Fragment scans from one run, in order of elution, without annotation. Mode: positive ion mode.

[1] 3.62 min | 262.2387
'95.0836','54'
'102.0892','54'
'137.9824','53'
'140.0343','52'
'148.9922','48'
'154.9625','53'
'156.1731','51'
'167.0414','54'
'167.0697','49'
'168.9180','61'
'168.9749','86'
'170.9638','69'
'178.1160','42'
'178.1452','50'
'190.0803','45'
'192.0956','46'
'200.2027','100'
'216.9325','59'
'218.9352','50'
'226.9177','56'
'227.9251','46'
'236.9520','51'

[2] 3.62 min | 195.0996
'84.9705','36'
'110.0103','22'
'117.0603','33'
'120.9527','25'
'123.0618','29'
'126.9555','34'
'130.9999','32'
'134.9393','37'
'135.9410','36'
'136.0849','34'
'136.9400','33'
'137.9310','26'
'138.9642','100'
'142.9514','38'
'146.9671','26'
'156.9579','62'
'158.9894','29'
'166.9617','34'
'174.9739','94'
'176.9790','37'
'192.9867','32'

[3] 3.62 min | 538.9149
'123.1147','46'
'246.9725','50'
'292.9774','39'
'298.9724','40'
'368.9618','48'
'376.8470','48'
'391.3353','39'
'395.4873','43'
'395.9958','56'
'404.4792','42'
'412.8301','47'
'424.4832','48'
'426.3560','44'
'428.8492','45'
'432.7951','78'
'437.8372','55'
'442.4885','74'
'446.8742','100'
'451.4919','62'
'463.9864','55'
'480.4705','53'
'488.4820','39'

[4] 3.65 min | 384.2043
'166.0890','39'
'211.0584','15'
'214.9219','14'
'231.2038','13'
'231.9514','18'
'250.9392','14'
'263.0806','17'
'265.8753','18'
'266.9661','16'
'268.9097','17'
'271.9450','20'
'302.2103','12'
'313.2024','41'
'318.9142','20'
'327.9098','20'
'328.3782','15'
'331.2173','14'
'333.2453','18'
'334.2430','14'
'351.8729','13'
'382.1979','13'
'384.2044','100'

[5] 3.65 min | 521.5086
'121.0621','48'
'147.1046','45'
'289.9282','74'
'338.9320','54'
'388.8927','53'
'395.4852','65'
'406.0728','45'
'410.7878','68'
'432.5013','47'
'442.4815','91'
'451.4982','54'
'451.9917','58'
'456.8591','60'
'458.4036','52'
'480.9633','46'
'489.5033','46'
'498.5117','51'
'498.6538','62'
'499.0136','67'
'507.5064','100'
'508.0111','54'
'518.9721','49'

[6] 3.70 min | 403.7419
'144.0785','70'
'154.1788','62'
'161.0275','49'
'220.0197','68'
'225.9687','58'
'233.0283','68'
'234.0039','59'
'281.0900','54'
'284.1662','65'
'285.1696','61'
'291.8587','68'
'296.8682','57'
'299.8985','56'
'309.0467','53'
'319.9170','52'
'323.2268','65'
'327.1830','61'
'332.9211','58'
'334.4071','61'
'335.4153','51'
'340.0721','68'
'360.2500','100'

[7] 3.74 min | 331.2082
'112.9884','32'
'127.0318','37'
'146.1173','29'
'146.9214','44'
'162.9336','30'
'186.9156','33'
'189.2122','50'
'194.9068','29'
'218.0387','37'
'221.0092','56'
'221.1008','27'
'222.8878','48'
'226.9142','41'
'232.8492','33'
'243.9097','28'
'251.9297','42'
'252.9125','34'
'272.8776','35'
'289.9014','27'
'305.1811','30'
'313.2039','27'
'331.2085','100'

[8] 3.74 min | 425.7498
'118.0891','92'
'144.0881','100'
'172.1101','100'
'177.1138','76'
'188.0976','93'
'210.1119','85'
'263.0228','92'
'277.0861','81'
'292.8960','88'
'295.1982','88'
'312.9330','68'
'314.1974','85'
'317.2012','71'
'318.9216','85'
'347.8219','68'
'357.8606','88'
'359.8462','83'
'360.9109','75'
'367.8627','90'
'387.7946','80'
'393.8420','80'
'411.0381','71'

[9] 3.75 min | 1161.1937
'85.9488','6'
'140.9798','14'
'237.1145','21'
'240.1918','100'
'241.1965','25'
'241.2240','25'
'242.0711','17'
'424.4406','4'
'557.9052','24'
'845.4342','16'
'920.6025','16'
'944.0198','17'
'947.0533','29'
'967.6631','21'
'1008.1584','22'
'1018.7134','19'
'1018.8340','11'
'1056.8550','8'
'1066.7905','13'

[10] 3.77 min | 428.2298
'133.0888','100'
'143.9965','58'
'177.1087','71'
'226.9503','59'
'243.0158','54'
'264.9940','42'
'295.9298','54'
'303.1794','35'
'326.9454','36'
'327.8884','64'
'342.8321','45'
'344.3916','48'
'359.2539','39'
'364.9272','47'
'370.8747','39'
'373.0113','72'
'387.2541','35'
'388.2450','61'
'391.2685','38'
'400.6921','85'
'402.1586','54'
'424.1946','41'

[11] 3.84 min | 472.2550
'141.0529','43'
'144.0760','66'
'230.0892','39'
'317.1691','43'
'319.0528','33'
'347.0468','47'
'349.4037','55'
'352.8586','33'
'358.8656','37'
'360.8729','43'
'385.3893','39'
'388.8683','45'
'391.3274','34'
'396.8830','39'
'401.8674','50'
'413.2687','81'
'417.3972','35'
'428.8238','35'
'430.1758','36'
'450.2977','50'
'455.1852','56'
'472.2567','100'

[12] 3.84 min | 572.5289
'129.0527','33'
'196.0690','35'
'223.0539','27'
'284.2196','19'
'414.7722','20'
'423.8505','22'
'425.0757','20'
'430.3532','26'
'434.4353','22'
'442.0926','25'
'446.9149','18'
'458.8510','20'
'466.3801','33'
'473.3299','22'
'478.8458','30'
'506.3539','20'
'519.0674','30'
'526.5085','100'
'527.0092','30'
'535.5043','26'
'547.2635','25'
'565.1962','19'

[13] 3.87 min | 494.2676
'144.0736','24'
'174.9107','25'
'178.1186','23'
'221.1391','27'
'260.9654','29'
'305.9284','30'
'336.1586','23'
'346.3580','27'
'348.8834','31'
'350.8887','24'
'358.9108','26'
'360.8805','28'
'367.1646','25'
'388.3507','28'
'390.8594','25'
'396.8790','47'
'397.8504','38'
'413.2183','27'
'413.8654','23'
'474.1915','26'
'485.2126','23'
'494.2651','100'

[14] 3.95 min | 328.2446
'88.0898','58'
'131.0010','43'
'142.9300','45'
'177.1670','53'
'181.1550','48'
'184.9736','57'
'187.9066','65'
'191.0633','47'
'194.9872','45'
'195.9048','53'
'205.0312','51'
'222.9322','42'
'263.9008','53'
'272.8972','59'
'273.8936','53'
'279.9173','60'
'281.0365','48'
'294.9179','43'
'299.9018','57'
'306.1616','52'
'308.9066','48'
'328.2449','100'

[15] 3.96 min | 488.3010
'102.0671','39'
'133.9909','31'
'262.9001','40'
'263.1259','30'
'270.0559','32'
'274.0550','29'
'274.8326','29'
'303.3665','37'
'320.8994','36'
'321.1132','37'
'327.9388','39'
'348.9020','31'
'350.8739','41'
'354.8342','33'
'360.8541','33'
'372.8231','32'
'373.2379','32'
'388.8762','37'
'393.7866','34'
'396.8950','29'
'402.8689','31'
'488.2993','100'

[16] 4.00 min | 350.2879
'106.8439','31'
'146.1198','31'
'149.0094','30'
'149.0288','36'
'176.1311','28'
'182.1872','29'
'192.0600','42'
'200.1987','32'
'222.9413','29'
'223.0482','35'
'225.9239','30'
'232.9706','31'
'244.2259','100'
'245.2242','46'
'260.9560','28'
'266.9599','31'
'288.2538','82'
'290.8910','35'
'299.8985','36'
'303.8969','41'
'304.9703','29'
'308.8963','31'

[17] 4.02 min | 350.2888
'131.0002','37'
'132.1001','29'
'138.1274','29'
'138.9280','28'
'146.1186','46'
'169.0087','28'
'173.0116','39'
'177.0083','32'
'184.9899','37'
'209.0839','30'
'221.9209','39'
'233.0739','27'
'244.1583','29'
'244.2253','100'
'245.2299','26'
'266.8917','38'
'274.2066','27'
'278.8901','26'
'285.2939','27'
'302.8680','44'
'339.2181','28'
'350.2880','49'

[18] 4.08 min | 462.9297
'56.0223','37'
'122.0534','33'
'128.8292','38'
'193.9971','54'
'203.1503','41'
'227.1363','44'
'315.8742','33'
'329.8796','39'
'334.0543','46'
'337.2553','61'
'339.2070','33'
'370.8769','100'
'388.4098','39'
'388.8942','61'
'399.3557','50'
'400.2624','41'
'406.6545','36'
'406.9193','35'
'412.2828','91'
'418.0845','33'
'427.8485','34'
'430.2905','36'

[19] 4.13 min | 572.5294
'131.0009','37'
'188.0019','21'
'308.9030','17'
'329.2293','22'
'336.8845','38'
'419.6920','17'
'433.2379','29'
'437.2380','10'
'443.4777','20'
'458.5015','19'
'478.8587','40'
'482.7839','27'
'482.8320','29'
'498.4806','51'
'507.9886','10'
'522.1668','19'
'525.8274','29'
'526.5087','100'
'527.0002','53'
'527.2605','32'
'536.5264','29'
'537.4805','19'

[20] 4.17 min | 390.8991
'121.0295','62'
'133.0855','42'
'149.0190','49'
'230.0202','41'
'231.0107','76'
'254.9475','54'
'259.9675','51'
'279.1561','47'
'287.9138','54'
'301.9412','49'
'306.9351','61'
'310.9870','87'
'311.1694','66'
'316.1856','41'
'319.2064','61'
'334.1237','56'
'345.2341','50'
'347.1882','40'
'354.8893','86'
'364.9200','41'
'372.8886','46'
'389.2482','100'

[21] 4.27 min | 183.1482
'97.9627','38'
'97.9914','34'
'98.9605','42'
'104.9567','60'
'106.9610','54'
'115.0506','34'
'115.9672','44'
'118.9357','49'
'120.9518','51'
'120.9768','28'
'124.9755','46'
'125.9625','30'
'127.0093','43'
'129.0618','38'
'133.9794','82'
'138.9608','34'
'138.9842','49'
'142.9831','100'
'156.9759','61'
'165.0194','43'
'174.9694','42'
'180.9061','36'

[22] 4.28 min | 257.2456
'89.9438','20'
'114.0564','26'
'124.9977','21'
'131.0009','29'
'149.0117','30'
'150.1331','36'
'159.9565','31'
'176.9393','30'
'181.9187','24'
'184.9871','28'
'198.9120','30'
'198.9341','24'
'207.0382','29'
'216.9268','28'
'217.0704','21'
'218.9391','34'
'234.9337','77'
'236.9444','100'
'237.8745','20'
'242.0276','32'
'252.9494','33'
'252.9883','38'

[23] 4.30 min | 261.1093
'120.9789','43'
'130.9963','47'
'138.9536','50'
'149.0067','48'
'169.0136','48'
'176.9101','32'
'188.1082','28'
'200.9178','50'
'200.9392','46'
'201.0012','47'
'213.0045','28'
'214.9305','42'
'216.9323','51'
'234.9480','34'
'236.9482','33'
'240.9457','13'
'241.9625','59'
'244.9324','100'
'249.1369','51'
'252.9628','42'
'254.9589','51'
'256.9388','33'

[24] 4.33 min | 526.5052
'100.9888','42'
'309.9696','52'
'343.9264','37'
'371.1847','52'
'375.1460','65'
'387.2459','34'
'388.9975','56'
'392.8593','44'
'411.8808','38'
'415.2664','39'
'424.4647','52'
'431.8975','33'
'437.1870','100'
'442.4813','61'
'456.2555','41'
'466.8138','34'
'468.9520','34'
'475.0101','66'
'493.9347','37'
'503.6985','59'
'510.8391','45'
'518.9901','45'

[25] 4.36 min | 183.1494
'97.9560','49'
'98.9645','37'
'106.9631','100'
'115.9655','20'
'118.9444','52'
'120.9491','54'
'132.8973','42'
'133.9867','74'
'134.9365','35'
'136.9494','52'
'138.9608','45'
'142.9847','100'
'148.9778','59'
'151.8831','27'
'151.9984','54'
'152.9513','48'
'156.9667','95'
'159.0020','58'
'172.9984','58'

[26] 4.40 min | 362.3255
'146.1192','22'
'170.1198','25'
'180.9543','22'
'188.0975','27'
'191.0359','21'
'199.0240','25'
'232.0849','23'
'239.0633','32'
'249.9447','29'
'261.0459','31'
'274.2689','26'
'274.3020','28'
'279.1558','25'
'280.8847','24'
'286.9308','38'
'295.2050','29'
'298.3470','20'
'300.2841','100'
'301.2872','44'
'303.8829','19'
'310.8850','19'
'362.3240','88'

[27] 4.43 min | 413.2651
'119.0882','58'
'154.9379','45'
'183.1146','54'
'196.8526','40'
'241.1066','42'
'270.1933','43'
'271.0735','45'
'286.0368','57'
'301.1880','42'
'306.1374','46'
'314.3454','44'
'319.2520','51'
'319.9383','55'
'320.8996','44'
'331.2176','52'
'333.0808','47'
'334.8618','41'
'342.2322','46'
'350.8703','46'
'359.2427','100'
'368.8830','47'
'388.8450','43'

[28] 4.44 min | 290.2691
'95.0855','38'
'102.0980','48'
'106.0856','43'
'109.1068','46'
'114.0437','33'
'123.0309','46'
'133.0073','33'
'137.0960','41'
'140.9868','54'
'156.8923','42'
'172.0474','47'
'186.9127','35'
'190.1489','42'
'210.9313','43'
'218.9381','37'
'228.2303','100'
'229.2317','59'
'232.9643','38'
'260.9172','54'
'272.2436','36'
'285.1660','35'
'288.2847','42'

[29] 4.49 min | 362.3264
'146.1163','52'
'149.0237','26'
'151.0018','30'
'157.8777','28'
'188.9165','26'
'212.2394','44'
'220.9260','30'
'240.2361','26'
'250.9374','26'
'256.2657','30'
'276.0007','34'
'284.0719','28'
'288.8960','32'
'293.8665','36'
'299.8911','36'
'300.2876','100'
'300.9115','28'
'301.3022','23'
'303.0440','23'
'308.8748','34'
'360.2638','31'
'362.3254','52'

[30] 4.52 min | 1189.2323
'95.9564','12'
'148.0009','12'
'266.9043','11'
'268.2235','100'
'269.2288','24'
'270.2323','10'
'271.2271','6'
'271.9942','8'
'273.1139','7'
'375.1384','10'
'728.5358','7'
'814.3790','6'
'871.9868','14'
'936.1094','13'
'944.9968','6'
'976.9899','6'
'1006.0176','6'
'1022.1623','9'
'1031.0651','6'
'1048.5614','7'
'1081.1749','8'
'1095.6963','8'

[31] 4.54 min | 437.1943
'131.0057','32'
'163.0807','32'
'203.0254','32'
'208.9342','31'
'259.1691','35'
'261.0617','30'
'288.9232','33'
'300.2772','31'
'303.1135','36'
'312.0501','34'
'320.1479','39'
'323.0084','36'
'335.1637','31'
'344.8715','30'
'346.9282','30'
'352.9034','32'
'359.8684','32'
'378.8883','43'
'386.1900','30'
'404.8553','31'
'416.8853','45'
'437.1881','100'

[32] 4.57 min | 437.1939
'118.0048','40'
'142.9347','32'
'150.0137','35'
'236.1169','48'
'240.2054','41'
'288.0280','56'
'292.8855','32'
'303.1211','31'
'314.9590','42'
'324.8663','35'
'331.2190','37'
'335.0035','29'
'341.0775','42'
'341.1547','42'
'359.1783','33'
'360.9031','31'
'370.8784','31'
'372.6693','35'
'392.2723','35'
'395.2007','40'
'424.9690','32'
'437.1930','100'

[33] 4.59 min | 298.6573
'52.9484','50'
'112.9883','43'
'200.0831','40'
'206.9209','54'
'213.1643','42'
'222.1340','92'
'231.1464','41'
'235.9397','58'
'238.9186','43'
'242.7243','52'
'244.1282','100'
'247.0851','48'
'252.9578','51'
'253.0230','40'
'253.1410','43'
'258.9254','62'
'262.1427','73'
'270.9227','46'
'271.9123','58'
'284.2898','62'
'289.1059','42'
'292.1576','41'

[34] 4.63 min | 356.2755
'106.0928','15'
'147.9406','12'
'158.0905','12'
'178.9400','17'
'194.9235','18'
'199.0746','18'
'213.1907','19'
'217.0589','17'
'230.2433','12'
'234.9389','11'
'267.1646','11'
'286.9222','16'
'298.8832','20'
'298.9142','13'
'300.1500','17'
'310.3873','22'
'313.2154','15'
'323.1124','20'
'326.8953','14'
'329.1900','11'
'329.8291','11'
'356.2756','100'

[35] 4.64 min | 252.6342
'115.0016','23'
'121.0666','24'
'131.0010','24'
'133.0992','23'
'134.0693','28'
'134.9435','28'
'135.1215','28'
'150.0089','28'
'163.9660','24'
'170.1146','32'
'181.1711','30'
'196.2133','31'
'198.9225','39'
'200.9198','23'
'210.1004','27'
'212.9236','29'
'216.9433','48'
'221.0210','25'
'234.9507','100'
'236.9483','31'
'236.9798','24'
'239.9345','28'

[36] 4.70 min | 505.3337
'109.0799','9'
'116.0683','7'
'276.0573','7'
'296.9229','7'
'331.1994','7'
'343.1932','7'
'343.3922','9'
'352.8551','7'
'354.9017','9'
'397.9101','10'
'402.2186','8'
'413.2589','7'
'420.9035','8'
'424.4734','8'
'428.8446','7'
'430.8305','8'
'432.8203','7'
'435.4186','7'
'442.2141','7'
'455.2921','7'
'486.2483','12'
'505.3316','100'

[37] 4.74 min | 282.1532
'93.0658','86'
'109.1007','74'
'145.1021','67'
'146.1101','74'
'153.1267','95'
'154.9800','85'
'155.1310','62'
'164.9786','74'
'167.0235','76'
'170.0264','65'
'173.1319','68'
'175.1029','74'
'188.0758','80'
'203.9363','62'
'220.0433','86'
'231.1315','77'
'235.1584','67'
'252.9125','73'
'260.9174','88'
'269.9077','100'

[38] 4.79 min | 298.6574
'93.0677','63'
'100.0101','67'
'102.0892','100'
'105.0660','72'
'121.0622','68'
'161.0148','67'
'165.1140','66'
'173.0769','64'
'182.1522','63'
'197.0926','66'
'210.9660','59'
'211.1481','62'
'219.1031','75'
'232.9280','89'
'233.1162','71'
'235.1279','63'
'244.1430','72'
'248.0772','58'
'255.1346','63'
'262.1447','80'
'278.9080','62'
'296.2549','62'

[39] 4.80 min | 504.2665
'130.9964','62'
'133.0716','80'
'145.1021','100'
'149.0919','65'
'163.0376','62'
'195.9104','89'
'232.0212','62'
'246.9382','66'
'272.1059','80'
'277.9905','55'
'315.8670','62'
'323.0908','71'
'350.9112','62'
'362.9238','77'
'372.8769','58'
'391.8393','68'
'409.1731','62'
'414.8737','57'
'427.8195','62'
'453.9392','68'
'460.8216','54'
'462.8263','57'

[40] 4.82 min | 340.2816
'107.0536','42'
'132.0068','41'
'140.9582','33'
'165.1676','39'
'173.0141','32'
'174.8818','39'
'183.0714','32'
'183.2168','35'
'196.0134','56'
'224.9115','35'
'240.2286','32'
'240.8811','39'
'242.9104','33'
'258.9196','35'
'260.8884','32'
'295.1809','34'
'295.9161','38'
'297.9107','37'
'323.2088','40'
'326.1799','39'
'331.2392','36'
'340.2791','100'

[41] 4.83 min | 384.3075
'96.0948','39'
'131.0033','24'
'138.1390','28'
'152.8873','31'
'188.0211','33'
'195.0678','29'
'197.9619','32'
'198.0935','31'
'214.0714','38'
'239.0971','27'
'246.9632','34'
'247.1570','25'
'295.1878','33'
'301.2155','25'
'313.2089','42'
'326.9994','36'
'327.2152','24'
'331.2138','34'
'332.2100','24'
'338.2917','38'
'363.2497','29'
'384.3051','100'

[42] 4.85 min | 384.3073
'95.0817','18'
'137.1333','20'
'150.0185','17'
'220.0933','17'
'231.1827','19'
'237.0990','19'
'249.0398','19'
'249.7811','19'
'249.9446','17'
'254.1886','19'
'272.8872','18'
'280.1568','17'
'291.8958','22'
'306.8928','20'
'323.2202','29'
'331.2127','18'
'333.2148','21'
'345.1930','22'
'363.2534','19'
'366.9322','23'
'373.8644','22'
'384.3084','100'

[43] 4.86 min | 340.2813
'112.1127','20'
'130.9993','20'
'139.0733','17'
'158.9820','24'
'177.1273','20'
'198.9819','21'
'204.9800','18'
'206.8980','35'
'233.1162','20'
'242.9166','21'
'245.8237','24'
'252.9440','22'
'253.2446','22'
'258.9068','20'
'280.3001','20'
'289.9114','24'
'290.8944','17'
'292.9027','17'
'293.0525','18'
'293.1308','21'
'294.1089','18'
'340.2826','100'

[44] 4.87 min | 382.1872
'123.1104','49'
'143.0204','73'
'163.0376','79'
'165.0577','73'
'167.0646','48'
'180.9409','69'
'181.0934','63'
'205.9293','51'
'219.9606','70'
'231.1314','72'
'236.9001','61'
'242.9228','61'
'268.9262','49'
'273.8805','75'
'287.9337','59'
'308.9066','48'
'313.2062','100'
'314.3911','49'
'316.9001','76'
'320.8745','56'
'333.2440','49'
'361.2623','51'

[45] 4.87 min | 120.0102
'103.0521','60'
'107.0721','100'

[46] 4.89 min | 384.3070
'94.0702','12'
'109.0987','16'
'180.0035','17'
'198.0125','13'
'209.0955','12'
'214.9834','15'
'237.0994','35'
'247.1167','12'
'254.1097','18'
'257.9510','18'
'276.9439','13'
'288.9677','13'
'296.8752','15'
'298.2235','11'
'318.8579','13'
'323.2261','15'
'324.1538','13'
'331.2359','19'
'341.2397','13'
'346.9102','17'
'366.3233','15'
'384.3036','100'

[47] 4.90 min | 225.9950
'116.9787','29'
'120.9507','35'
'121.1039','42'
'122.9516','44'
'123.0112','34'
'138.9650','100'
'139.1063','40'
'140.9681','31'
'156.9716','98'
'161.9602','56'
'167.9529','37'
'172.0841','36'
'174.9832','99'
'179.0651','38'
'182.1497','38'
'182.9667','38'
'184.9673','54'
'185.9733','44'
'188.0295','32'
'200.9480','31'
'205.9581','43'
'220.0995','40'

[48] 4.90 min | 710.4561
'115.1126','10'
'133.9841','12'
'135.0060','15'
'184.0660','11'
'273.3281','9'
'296.2450','9'
'410.1719','9'
'437.1919','100'
'437.2565','18'
'438.1960','30'
'439.1949','12'
'449.2059','9'
'490.8727','10'
'492.7782','16'
'494.1125','13'
'569.6695','11'
'573.8547','9'
'603.7609','12'
'612.1371','10'
'655.0567','9'
'672.7833','10'
'707.5175','13'

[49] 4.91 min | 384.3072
'186.9158','51'
'195.0958','37'
'197.9286','29'
'214.9106','48'
'219.0827','31'
'233.2289','41'
'235.1343','42'
'269.9256','39'
'283.2753','35'
'288.9170','49'
'290.0338','39'
'295.1842','37'
'297.9043','53'
'313.2023','43'
'331.2123','46'
'332.8198','32'
'334.8112','48'
'340.2742','32'
'341.2419','53'
'360.2466','36'
'381.9071','38'
'384.3073','100'

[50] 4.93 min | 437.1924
'83.0602','11'
'183.0663','12'
'190.1437','14'
'205.0258','16'
'219.0651','12'
'249.0371','13'
'284.1028','14'
'284.2838','13'
'296.7553','15'
'298.9146','12'
'302.8820','13'
'303.1185','22'
'308.8651','14'
'309.1553','12'
'318.9148','11'
'324.2900','12'
'324.9028','18'
'338.8960','14'
'356.8344','11'
'364.0163','14'
'376.8901','13'
'437.1919','100'

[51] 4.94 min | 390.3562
'91.0546','43'
'113.9865','37'
'117.0713','36'
'122.0315','33'
'133.0649','42'
'148.1101','36'
'149.0279','72'
'210.9721','36'
'223.0424','45'
'232.9526','45'
'256.8820','33'
'261.1008','34'
'270.1609','35'
'284.2932','39'
'286.8678','34'
'318.3929','34'
'323.2164','41'
'328.3207','100'
'329.3238','45'
'344.8647','34'
'364.0012','36'
'390.3594','55'

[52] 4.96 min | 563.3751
'178.0154','6'
'216.0756','6'
'290.0033','5'
'323.3130','4'
'341.2729','3'
'348.8580','5'
'382.8756','4'
'393.3571','3'
'425.8683','6'
'430.8369','2'
'442.8883','2'
'464.3429','5'
'469.0824','5'
'511.9108','5'
'513.2617','4'
'521.1504','4'
'524.7800','4'
'547.0645','5'
'555.6859','4'
'556.0141','2'
'557.2436','3'
'563.3741','100'

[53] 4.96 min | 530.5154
'184.1173','29'
'193.0538','30'
'217.1206','36'
'289.2451','31'
'333.9965','29'
'376.7936','28'
'376.8554','32'
'390.9938','29'
'393.2742','30'
'404.4920','35'
'431.1961','33'
'433.9180','27'
'436.8397','28'
'437.1905','100'
'437.2707','28'
'438.1915','37'
'438.2335','29'
'452.4917','32'
'469.0091','31'
'492.8358','37'
'499.0058','49'
'519.0049','30'

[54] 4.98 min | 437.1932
'150.9973','8'
'161.1362','8'
'165.0682','7'
'173.1347','10'
'212.9151','7'
'236.9800','11'
'239.2604','8'
'255.9935','8'
'282.9741','7'
'285.9496','11'
'290.8914','11'
'297.9077','7'
'300.2846','9'
'304.1174','7'
'304.8618','9'
'333.8463','9'
'338.1532','9'
'350.4275','9'
'355.2057','7'
'393.9253','7'
'414.8540','8'
'437.1931','100'

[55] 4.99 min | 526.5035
'134.9991','31'
'253.0425','32'
'296.2896','36'
'315.1220','36'
'323.1699','36'
'339.2880','30'
'357.2404','29'
'372.4128','34'
'376.9597','31'
'379.9584','31'
'412.8390','34'
'413.2473','32'
'431.2746','27'
'434.8424','32'
'437.1931','100'
'438.1956','31'
'442.4845','30'
'449.2819','28'
'452.8556','31'
'453.4908','47'
'459.2055','29'
'465.1747','30'

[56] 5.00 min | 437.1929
'136.0781','6'
'147.1217','7'
'173.1267','8'
'193.0785','7'
'202.8783','9'
'239.9715','6'
'242.9230','10'
'245.0854','6'
'256.0793','8'
'272.7299','6'
'298.9005','7'
'302.8438','7'
'303.1182','13'
'306.8618','9'
'307.9044','7'
'320.0380','6'
'324.2841','6'
'326.8307','7'
'329.8906','8'
'397.1172','6'
'398.8354','9'
'437.1932','100'

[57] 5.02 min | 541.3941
'182.9908','41'
'278.2064','32'
'312.9542','50'
'322.7372','34'
'386.4774','45'
'396.4873','38'
'396.9706','45'
'399.3877','49'
'404.4877','73'
'415.7333','36'
'422.2514','33'
'424.1868','45'
'437.1900','100'
'440.3259','34'
'446.8594','73'
'451.4850','37'
'457.8892','34'
'460.4962','33'
'482.7628','38'
'502.8249','33'
'507.4919','35'
'521.6270','39'

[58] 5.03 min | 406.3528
'126.0317','48'
'132.0983','45'
'135.0082','59'
'146.1184','54'
'219.1738','45'
'237.2125','56'
'256.2626','85'
'257.2644','47'
'258.8876','45'
'262.9098','56'
'279.2156','46'
'296.2522','83'
'300.2843','76'
'301.2870','100'
'331.0619','49'
'339.1227','49'
'344.3120','76'
'347.1693','45'
'347.3398','66'
'348.9025','55'
'352.1679','57'
'406.3511','63'

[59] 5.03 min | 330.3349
'63.0352','31'
'150.0284','33'
'158.9240','27'
'185.9189','20'
'200.1958','29'
'204.8889','21'
'222.9055','23'
'246.1575','20'
'249.9259','24'
'258.0370','26'
'259.8935','33'
'269.3112','23'
'269.9190','37'
'285.1662','21'
'289.9250','29'
'293.9351','31'
'294.9179','22'
'311.8923','22'
'312.3190','23'
'313.3130','21'
'322.9800','31'
'330.3371','100'

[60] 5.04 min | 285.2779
'101.9486','67'
'102.0892','77'
'106.0856','66'
'110.1085','89'
'149.0093','64'
'160.9113','56'
'167.0595','56'
'170.9353','58'
'170.9639','64'
'183.9741','64'
'185.0872','55'
'200.9281','73'
'205.8980','59'
'208.8797','78'
'226.9204','69'
'231.1042','100'
'238.9311','73'
'239.9344','86'
'248.9364','56'
'254.1951','61'
'256.2605','77'
'270.2704','83'

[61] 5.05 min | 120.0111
'106.0620','38'
'107.0701','100'

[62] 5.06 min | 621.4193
'195.1317','40'
'240.9182','45'
'274.2658','46'
'296.2513','45'
'296.2961','39'
'298.9210','47'
'302.0550','49'
'340.2812','38'
'359.2616','43'
'370.1589','51'
'394.3197','41'
'428.8199','56'
'456.9658','43'
'468.2680','43'
'470.7979','41'
'477.2328','50'
'479.9697','39'
'489.0980','50'
'500.7929','40'
'504.1010','43'
'508.7874','41'
'621.4110','100'

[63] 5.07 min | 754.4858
'48.9458','21'
'158.9670','20'
'270.9916','15'
'276.1036','16'
'340.2445','17'
'340.2818','100'
'341.2822','31'
'342.2984','17'
'415.2790','15'
'437.1999','38'
'439.2078','15'
'507.2676','20'
'511.1500','16'
'517.5689','27'
'557.7830','15'
'560.4261','19'
'561.2127','17'
'586.7812','20'
'590.7435','19'
'599.7596','16'
'606.2996','15'
'658.7776','28'

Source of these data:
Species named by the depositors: Bryozoan and Tunicates
Mass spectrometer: maXis
Preparation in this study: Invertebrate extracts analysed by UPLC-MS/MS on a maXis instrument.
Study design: Extracts of bryozoan and tunicate invertebrates from a reef were profiled by UPLC-MS/MS for molecular networking.
Sample: material: invertebrate extract (bryozoan or tunicate); method: UPLC-MS/MS, maXis
Study: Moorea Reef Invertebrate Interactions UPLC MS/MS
